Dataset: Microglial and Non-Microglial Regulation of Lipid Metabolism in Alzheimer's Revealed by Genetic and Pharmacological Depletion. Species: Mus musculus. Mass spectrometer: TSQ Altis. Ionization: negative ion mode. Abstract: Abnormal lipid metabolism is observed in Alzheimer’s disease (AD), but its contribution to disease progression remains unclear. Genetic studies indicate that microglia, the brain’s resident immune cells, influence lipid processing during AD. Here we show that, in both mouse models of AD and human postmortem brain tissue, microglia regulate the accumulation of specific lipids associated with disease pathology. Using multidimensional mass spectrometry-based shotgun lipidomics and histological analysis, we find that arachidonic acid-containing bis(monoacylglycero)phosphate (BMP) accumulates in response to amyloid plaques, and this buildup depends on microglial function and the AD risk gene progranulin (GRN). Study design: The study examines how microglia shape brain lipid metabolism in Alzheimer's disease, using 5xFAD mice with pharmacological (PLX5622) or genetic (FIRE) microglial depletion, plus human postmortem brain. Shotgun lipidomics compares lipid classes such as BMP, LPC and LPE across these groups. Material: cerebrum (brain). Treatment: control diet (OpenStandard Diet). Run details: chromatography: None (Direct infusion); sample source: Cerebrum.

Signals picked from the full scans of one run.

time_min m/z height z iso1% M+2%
0.42 878.1 5.5e4 - - -
0.42 994.1 5.4e4 - - -
0.42 875.5 5.3e4 - - -
0.42 960.7 4.8e4 - - -
0.43 743.6 2.9e5 - - -
0.43 699.4 1.6e5 - - -
0.43 711.5 1.3e5 - - -
0.43 514.2 1.2e5 - - -
0.43 721.5 1.1e5 - - -
0.43 893.0 1.1e5 - - -
0.43 615.1 9.9e4 1 50 -
0.43 676.3 9.1e4 - - -
0.43 598.5 8.4e4 - - -
0.43 852.6 8.4e4 1 62 -
0.43 603.5 8.0e4 - - -
0.43 911.8 7.4e4 - - -
0.43 519.2 7.3e4 - - -
0.43 563.9 7.3e4 - - -
0.43 870.3 7.2e4 - - -
0.43 581.5 6.7e4 - - -
0.43 715.9 6.6e4 - - -
0.43 502.1 6.5e4 - - -
0.43 606.3 6.4e4 - - -
0.43 643.3 6.3e4 - - -
0.43 635.5 6.1e4 - - -
0.43 556.8 5.9e4 - - -
0.43 927.2 5.9e4 - - -
0.43 996.5 5.2e4 - - -
0.43 935.9 5.1e4 - - -
0.43 666.2 4.2e4 - - -
0.44 675.3 1.1e5 - - -
0.44 525.3 1.1e5 - - -
0.44 535.1 8.8e4 - - -
0.44 571.5 8.8e4 - - -
0.44 634.6 8.7e4 - - -
0.44 636.9 8.7e4 - - -
0.44 623.2 8.0e4 - - -
0.44 696.8 7.8e4 - - -
0.44 555.9 6.4e4 - - -
0.44 902.4 6.1e4 - - -
